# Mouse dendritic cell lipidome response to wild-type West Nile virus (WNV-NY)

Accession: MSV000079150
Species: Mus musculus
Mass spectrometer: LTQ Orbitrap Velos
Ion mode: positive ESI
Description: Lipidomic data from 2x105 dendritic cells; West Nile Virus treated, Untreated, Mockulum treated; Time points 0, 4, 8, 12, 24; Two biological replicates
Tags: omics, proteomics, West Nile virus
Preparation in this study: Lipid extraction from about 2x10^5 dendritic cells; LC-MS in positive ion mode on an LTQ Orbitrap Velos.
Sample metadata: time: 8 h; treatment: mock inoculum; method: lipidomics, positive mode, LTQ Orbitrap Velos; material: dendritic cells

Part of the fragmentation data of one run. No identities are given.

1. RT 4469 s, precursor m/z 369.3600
mass: [135.060,147.086,149.077,161.093,163.111,175.073,179.195,189.122,201.083,203.169,205.162,215.116,217.226,219.177,229.179,233.175,243.194,245.257,247.232,257.181,259.204,271.270,273.232,285.212,287.279,313.355,327.223,351.259]
intensity: [45,47,34,57,14,41,21,37,17,55,20,40,19,26,34,56,100,21,21,61,46,15,41,16,64,19,15,21]

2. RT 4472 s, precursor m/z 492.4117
mass: [97.102,135.979,228.234,230.851,289.340,362.801,430.101,430.146]
intensity: [63,47,100,51,46,47,42,44]

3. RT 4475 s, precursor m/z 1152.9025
mass: [289.071,577.310,578.599,730.996,863.579,967.106,976.113,985.831,1003.848,1004.599,1022.376,1057.906,1069.866,1075.832,1087.887,1088.889,1091.302,1094.377,1099.824,1105.788,1106.572,1117.934,1119.335,1120.457,1121.445,1134.337,1135.480,1136.132]
intensity: [2,4,1,1,2,1,1,48,20,1,3,32,3,4,100,4,3,2,7,2,3,75,4,2,2,6,18,31]

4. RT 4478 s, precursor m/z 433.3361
mass: [85.119,126.134,127.101,141.085,148.941,179.124,209.056,273.071,274.084,275.105,276.955,279.159,289.108,293.195,305.157,307.235,319.058,320.885,321.663,322.874,335.245,343.283,377.154,388.257,391.291,397.340,415.469,416.342]
intensity: [42,2,61,60,20,2,4,3,2,100,2,3,92,31,3,22,5,32,2,23,5,2,12,3,2,2,20,15]

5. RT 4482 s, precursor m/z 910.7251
mass: [394.457,430.859,517.491,581.791,604.738,606.620,609.722,623.731,625.745,626.651,637.674,657.305,724.691,769.008,770.904,805.667,817.799,827.116,831.760,837.974,840.912,847.719,850.515,863.660,865.233,876.085,892.986,893.885]
intensity: [14,10,18,18,11,10,37,16,12,30,10,17,18,13,13,10,16,16,32,12,13,24,21,21,11,33,100,28]

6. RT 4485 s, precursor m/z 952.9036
mass: [521.620,579.679,603.691,605.614,607.720,621.454,627.738,629.733,631.764,633.613,639.615,651.646,653.682,654.437,679.782,688.743,700.438,701.437,777.600,845.647,875.719,893.042,896.189,905.824,910.362,917.946,935.063,935.937]
intensity: [2,7,4,43,4,6,3,5,12,2,3,27,24,2,4,2,6,4,2,23,17,3,3,13,3,6,14,100]

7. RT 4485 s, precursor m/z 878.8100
mass: [91.983,95.086,109.103,121.102,123.118,191.802,213.174,251.020,266.258,408.029,449.370,551.492,576.521,577.524,578.528,579.534,603.541,604.543,604.660,605.551,606.553,607.559,651.404,677.353]
intensity: [4,9,8,5,6,4,5,5,7,4,6,6,8,63,77,100,8,38,4,76,6,10,5,4]

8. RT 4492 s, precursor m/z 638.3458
mass: [111.118,147.118,239.051,311.294,337.027,338.033,393.091,394.094,469.124,470.128,525.185,526.189,581.247,582.252]
intensity: [1,2,1,1,7,3,11,10,1,2,10,30,14,100]

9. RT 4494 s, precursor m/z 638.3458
mass: [387.111,525.443,526.224,580.174,581.318,582.323,583.349,602.644,619.831,620.856,621.691,629.823]
intensity: [1,2,4,1,17,100,2,1,1,8,17,1]

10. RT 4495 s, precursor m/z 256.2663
mass: [88.116,97.065,102.120,116.146,139.086,142.171,157.203,168.168,172.090,180.018,183.140,184.078,185.230,196.199,197.220,198.136,199.016,202.196,210.142,212.121,213.173,214.160,220.278,221.241,223.949,229.197,238.093,239.151]
intensity: [5,8,6,10,3,12,4,4,5,23,12,5,5,36,7,4,4,11,10,5,7,8,7,4,14,5,100,73]

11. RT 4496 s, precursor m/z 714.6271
mass: [192.152,369.340,424.745,427.326,441.469,451.710,457.449,482.521,522.475,531.458,546.829,551.675,586.494,587.819,599.695,641.771,654.800,655.677,656.624,668.796,678.829,679.829,686.171,696.682,697.331,697.978,705.663,706.665]
intensity: [5,52,5,5,22,8,8,9,9,7,7,49,6,10,7,8,25,8,11,6,13,16,7,100,17,14,13,6]

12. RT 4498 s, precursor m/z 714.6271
mass: [289.297,369.409,418.067,420.459,441.399,450.553,455.451,469.377,518.728,523.575,537.798,538.623,551.604,556.606,584.473,587.306,596.703,602.708,636.406,653.084,654.563,656.743,664.812,671.690,679.770,695.445,696.724,697.750]
intensity: [6,19,6,9,26,100,5,7,6,7,15,5,20,5,5,5,7,12,4,8,6,5,5,7,11,5,75,32]

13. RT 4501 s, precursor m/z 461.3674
mass: [99.126,141.103,141.843,148.950,154.146,155.200,155.816,167.145,179.094,219.264,255.308,257.291,289.109,301.170,303.119,307.247,309.355,321.285,349.345,405.293,415.512,419.484,425.384,433.411,437.509,443.478,444.226,445.217]
intensity: [36,71,1,10,4,47,1,3,1,1,1,1,100,3,74,39,1,32,2,1,1,3,2,2,2,22,2,1]

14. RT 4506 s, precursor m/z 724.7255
mass: [227.109,241.220,255.307,257.240,283.279,311.291,325.396,339.329,339.954,353.391,364.302,367.438,423.513,433.185,437.441,451.514,452.400,453.322,465.545,479.549,521.667,535.614,612.597,666.704,688.815,703.495,706.748,707.797]
intensity: [2,2,10,1,34,79,18,35,3,12,11,17,62,2,26,100,4,2,25,68,4,4,2,2,4,3,32,20]

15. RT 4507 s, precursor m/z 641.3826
mass: [157.184,194.952,195.983,267.201,291.346,359.050,387.440,389.114,431.684,475.493,491.479,505.536,515.366,523.566,557.567,581.452,585.422,596.381,599.376,600.315,604.530,606.008,606.814,612.378,622.777,623.634,624.623,632.922]
intensity: [8,100,7,7,8,11,8,6,6,7,7,5,13,7,7,6,20,7,7,6,7,7,5,9,19,93,46,8]

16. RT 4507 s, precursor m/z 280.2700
mass: [95.087,97.102,100.077,109.102,114.093,121.102,123.118,128.108,133.103,135.118,137.134,142.124,147.118,149.134,151.150,156.140,161.134,163.150,165.165,170.156,175.150,179.182,184.171,198.187,221.229,245.229,263.240,280.267]
intensity: [6,3,2,7,4,3,5,4,2,4,4,4,3,5,4,4,4,4,6,3,3,4,4,2,2,34,54,100]

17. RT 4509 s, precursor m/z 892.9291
mass: [381.435,395.468,409.435,423.418,437.416,479.581,493.599,507.563,521.619,535.591,549.589,563.563,565.635,577.694,579.686,591.737,593.608,605.586,606.666,607.722,608.667,619.729,621.648,633.657,636.917,857.902,874.919,875.930]
intensity: [6,14,14,34,10,64,27,100,13,38,8,15,6,5,11,10,23,19,7,5,7,10,17,11,8,7,18,35]

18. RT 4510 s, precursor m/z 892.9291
mass: [423.464,437.491,451.446,465.474,479.569,493.527,507.566,521.606,535.658,549.653,563.621,565.652,577.665,591.724,592.634,593.640,605.786,607.696,608.721,619.639,620.717,621.694,633.737,636.920,641.214,857.876,874.907,875.982]
intensity: [53,27,56,33,79,43,100,35,45,19,19,7,6,30,7,39,18,13,7,21,6,16,9,11,8,9,32,36]

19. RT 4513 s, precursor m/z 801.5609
mass: [203.098,219.125,219.876,504.377,549.512,559.794,560.470,616.501,727.244,728.442,729.826,782.404,783.841,784.633]
intensity: [6,100,3,2,1,1,2,2,1,8,1,2,19,20]

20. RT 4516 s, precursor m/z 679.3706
mass: [311.184,367.439,395.304,420.866,423.441,427.298,467.474,496.673,505.347,519.630,523.485,536.879,563.831,567.567,571.754,595.226,605.504,615.699,619.513,621.685,623.614,637.315,643.806,651.844,660.976,661.762,662.617,670.977]
intensity: [6,10,8,6,9,8,8,7,15,15,6,8,8,6,6,6,6,10,9,11,17,6,10,10,40,100,63,7]

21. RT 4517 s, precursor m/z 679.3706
mass: [219.132,225.101,365.440,395.444,399.430,406.285,427.419,455.527,473.394,494.561,561.482,576.155,581.763,607.405,608.946,609.653,617.070,619.773,622.457,623.581,627.869,631.623,634.492,637.469,652.780,660.968,661.710,662.635]
intensity: [7,7,8,12,8,8,14,8,15,18,9,11,12,14,9,7,8,20,13,15,11,9,13,10,8,70,100,99]

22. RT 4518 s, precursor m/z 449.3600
mass: [99.138,141.083,142.169,143.098,149.119,149.951,151.193,193.214,213.114,255.294,289.181,290.163,291.248,298.293,307.237,308.263,309.196,373.360,389.214,393.096,399.439,407.413,413.707,420.815,430.440,431.428,432.410,433.273]
intensity: [28,74,65,18,6,6,5,2,2,2,39,89,100,2,15,29,35,2,6,5,3,3,5,2,6,42,13,3]

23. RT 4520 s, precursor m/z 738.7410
mass: [269.153,271.295,297.304,311.338,325.323,325.928,353.353,367.446,369.326,381.441,395.391,409.449,437.492,439.375,451.497,465.671,479.521,487.404,493.663,521.657,535.698,551.615,611.400,680.634,703.737,706.728,720.772,721.740]
intensity: [7,5,36,16,66,4,88,31,5,27,23,24,27,4,100,27,100,4,14,6,16,3,5,4,13,3,41,23]

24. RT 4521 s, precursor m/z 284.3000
mass: [110.139,111.146,129.133,137.121,143.152,158.200,163.160,164.199,167.171,170.214,179.211,181.191,186.194,195.251,200.222,209.220,223.083,224.161,225.242,226.273,228.251,242.288,248.202,249.293,256.271,266.292,267.286,268.310]
intensity: [2,2,2,2,2,17,3,3,2,3,2,2,4,2,3,2,3,4,2,2,3,4,17,57,16,31,100,3]

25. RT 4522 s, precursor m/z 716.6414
mass: [369.417,385.167,410.478,446.431,452.546,453.198,527.638,539.310,558.122,569.416,595.544,598.713,604.784,609.411,639.307,655.733,656.729,658.645,660.424,665.352,671.433,680.831,681.700,683.058,689.904,698.823,699.707,708.344]
intensity: [20,7,6,5,11,6,5,9,6,4,4,5,7,14,11,4,7,10,5,15,5,13,11,4,8,100,17,5]

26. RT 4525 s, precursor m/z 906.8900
mass: [415.303,437.454,474.556,521.588,522.569,535.630,555.417,577.488,579.638,581.400,604.604,605.640,606.816,607.768,608.634,621.512,633.721,634.568,635.683,647.826,649.914,655.395,661.692,846.827,848.741,872.060,888.772,889.928]
intensity: [3,3,3,8,9,5,3,16,18,7,15,100,27,87,5,7,19,6,23,10,5,6,7,7,3,3,10,29]

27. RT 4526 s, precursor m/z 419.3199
mass: [113.143,122.985,127.079,135.174,141.078,149.074,167.078,195.206,197.098,209.122,228.061,261.179,274.166,275.244,279.211,289.115,293.234,303.251,331.355,345.273,357.374,359.314,363.329,373.302,383.698,391.391,401.363,402.360]
intensity: [16,3,52,6,12,22,7,5,5,4,4,15,5,100,7,25,37,6,3,3,5,4,9,4,4,4,47,17]

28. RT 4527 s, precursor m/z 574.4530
mass: [128.108,144.030,192.033,209.021,430.380,464.915]
intensity: [100,17,20,17,17,18]

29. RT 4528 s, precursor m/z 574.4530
mass: [128.045,137.087,167.023,221.283,292.761,308.293,323.208,393.180,399.310,404.448,419.264,436.494,443.419,447.193,448.008,461.533,462.566,467.322,514.464,516.576,518.578,524.781,525.922,527.144,531.237,546.909,556.566,557.534]
intensity: [95,5,5,4,24,5,4,4,4,4,4,5,4,55,7,7,5,5,10,5,7,7,6,5,14,6,100,39]

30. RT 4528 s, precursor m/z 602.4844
mass: [91.873,113.110,138.002,250.001,285.976,313.138,429.134,481.113,501.557,504.656,563.728]
intensity: [95,96,88,100,92,82,89,87,89,91,80]

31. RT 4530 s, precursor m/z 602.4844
mass: [156.194,167.202,227.069,281.147,336.324,347.290,353.400,396.357,462.278,472.094,476.194,479.653,504.365,525.561,530.608,539.273,542.524,543.577,544.623,545.610,555.516,558.458,559.818,560.638,567.380,584.554,585.557,586.393]
intensity: [29,7,8,8,7,14,7,13,7,19,8,6,8,8,9,12,15,7,11,10,10,9,10,9,19,100,96,9]

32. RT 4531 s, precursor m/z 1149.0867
mass: [184.156,187.157,250.970,271.924,301.872,327.044,341.397,357.225,833.546,985.372]
intensity: [76,71,82,82,80,80,80,93,100,90]

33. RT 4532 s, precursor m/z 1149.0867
mass: [487.091,501.150,544.754,735.826,820.064,847.859,849.193,861.955,875.899,889.989,896.042,896.729,897.614,904.057,937.986,938.813,939.633,940.661,952.915,953.700,980.847,1089.223,1105.090,1113.360,1120.156,1130.316,1131.335,1132.252]
intensity: [4,3,5,7,3,100,4,64,99,22,5,6,3,5,4,8,10,4,4,5,4,3,5,3,4,7,16,9]

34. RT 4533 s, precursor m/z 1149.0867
mass: [423.519,459.049,501.121,503.091,517.363,530.558,679.787,711.412,735.765,763.898,834.056,847.884,848.836,861.947,875.439,876.082,890.018,896.475,897.409,903.830,936.570,938.593,952.569,953.677,1008.966,1037.776,1130.332,1131.359]
intensity: [3,3,3,4,3,4,5,4,5,4,5,84,3,43,7,100,16,9,4,10,3,9,3,4,4,3,10,16]

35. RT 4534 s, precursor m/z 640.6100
mass: [100.961,111.943,189.127,305.284,359.047,411.074,486.438,584.263,628.682]
intensity: [38,42,44,49,46,54,49,100,45]

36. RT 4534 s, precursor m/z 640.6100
mass: [227.197,267.274,315.362,369.344,388.093,389.019,418.289,433.234,437.464,483.502,527.291,529.803,533.376,544.860,567.485,568.603,580.594,581.603,582.211,583.390,584.392,585.431,604.559,621.890,622.614,623.596,625.284,631.368]
intensity: [5,5,4,11,7,4,6,5,4,4,5,4,4,4,5,4,8,4,4,9,53,16,6,13,31,100,4,7]

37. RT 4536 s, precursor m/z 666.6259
mass: [196.216,266.168,283.790,302.287,311.296,377.244,433.012,474.016,509.190,621.317,656.441]
intensity: [14,13,12,13,17,15,22,11,48,100,15]

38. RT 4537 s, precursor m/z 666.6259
mass: [311.851,369.443,409.437,415.079,507.580,553.578,554.620,608.556,609.417,610.554,621.362,622.471,623.542,630.866,631.655,648.072,648.712,649.702]
intensity: [3,16,1,4,1,2,1,2,1,7,100,5,2,1,2,3,18,28]

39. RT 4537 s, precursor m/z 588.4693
mass: [128.108,142.124,145.956,168.042,255.773,289.876,314.840,323.858,373.064,375.327,496.543,545.969,572.395]
intensity: [100,72,30,33,33,30,36,30,36,31,28,32,29]

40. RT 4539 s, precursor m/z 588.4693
mass: [127.999,142.027,203.161,233.081,252.228,308.211,339.179,398.106,425.362,433.504,447.285,455.492,460.141,463.304,468.338,474.467,505.528,514.437,525.915,528.331,529.488,546.380,553.279,554.521,561.341,570.536,571.470,572.304]
intensity: [11,90,7,4,6,8,4,5,5,4,10,4,6,4,5,4,5,5,5,14,7,6,7,5,9,100,57,8]

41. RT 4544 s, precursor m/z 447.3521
mass: [85.071,99.108,141.085,149.050,167.027,287.132,289.220,306.373,307.220,429.452]
intensity: [23,20,80,8,2,1,100,1,38,1]

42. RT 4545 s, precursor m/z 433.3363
mass: [90.999,98.985,119.862,123.118,131.138,147.118,149.025,152.132,204.138,210.953,223.051,244.999,254.130,293.999,377.096]
intensity: [3,39,3,4,3,4,100,3,3,4,3,6,2,3,5]

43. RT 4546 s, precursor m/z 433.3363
mass: [123.151,127.118,141.105,148.972,167.134,210.997,215.189,272.151,275.107,275.993,279.183,289.140,293.293,307.266,319.033,320.956,322.026,323.059,323.762,345.196,373.326,377.157,389.342,390.966,397.693,414.487,415.433,416.343]
intensity: [2,57,80,24,4,3,2,2,85,2,4,100,25,28,6,34,3,27,2,2,3,13,2,1,2,2,19,9]

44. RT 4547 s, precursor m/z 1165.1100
mass: [861.880,862.867,863.895,864.925,878.151,889.897,890.908,891.896,892.956,919.306,920.090,1146.251,1147.277,1148.453]
intensity: [11,56,100,2,1,9,58,88,2,3,6,3,4,3]

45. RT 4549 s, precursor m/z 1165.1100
mass: [861.981,862.913,863.909,864.828,889.939,890.965,891.964,918.746,920.108,1146.442,1147.411]
intensity: [15,47,100,2,11,44,93,3,6,2,4]

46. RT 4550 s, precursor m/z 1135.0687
mass: [507.589,721.810,805.928,833.837,834.488,861.860,862.681,890.004,917.924,1116.323,1117.236,1118.132]
intensity: [1,1,2,62,4,100,3,23,1,2,3,1]

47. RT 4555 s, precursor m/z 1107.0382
mass: [311.279,479.459,579.450,595.566,651.503,693.708,708.006,721.835,749.821,805.772,806.542,833.812,848.086,861.872,862.552,889.994,1063.072,1073.992,1089.232,1090.100]
intensity: [2,2,1,2,2,3,1,4,2,65,3,100,1,42,2,8,2,1,8,2]

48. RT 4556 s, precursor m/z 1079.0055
mass: [423.494,437.448,451.522,479.586,507.671,535.661,609.667,637.638,665.638,679.932,693.829,707.785,721.725,735.802,763.639,777.744,805.823,820.143,833.892,861.948,888.537,890.076,946.163,1002.018,1031.971,1035.871,1061.195,1062.071]
intensity: [11,7,9,10,23,5,8,14,24,5,24,7,17,10,8,34,100,10,59,13,5,6,6,6,17,5,32,7]

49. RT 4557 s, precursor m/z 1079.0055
mass: [381.365,423.493,437.449,451.467,507.533,581.495,609.658,637.570,665.719,672.680,693.743,707.871,721.696,764.087,777.815,791.776,805.794,819.865,833.936,861.946,889.903,1002.025,1019.164,1032.000,1043.169,1050.265,1061.200,1062.315]
intensity: [5,11,7,6,8,8,9,5,10,5,8,4,5,7,20,9,100,5,49,21,6,9,6,29,5,10,32,5]

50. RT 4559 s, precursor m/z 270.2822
mass: [98.137,112.138,113.082,120.961,127.132,129.149,137.171,140.111,141.184,144.088,145.070,158.093,159.182,166.052,170.041,192.178,195.101,208.096,210.190,211.270,212.106,215.251,228.209,234.296,235.100,251.265,252.259,253.197]
intensity: [4,7,7,4,8,4,4,13,4,7,3,80,9,4,2,6,6,7,14,9,6,7,8,11,6,4,100,40]

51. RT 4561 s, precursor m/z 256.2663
mass: [97.123,103.127,130.104,144.131,151.091,167.055,170.044,172.009,180.078,184.144,188.118,194.174,196.178,197.011,198.018,199.254,200.106,201.163,213.176,214.095,220.135,222.278,224.183,227.018,228.193,229.208,238.277,239.130]
intensity: [7,3,7,7,4,11,5,4,16,2,2,4,44,12,5,14,12,5,4,14,4,3,12,11,12,10,100,39]
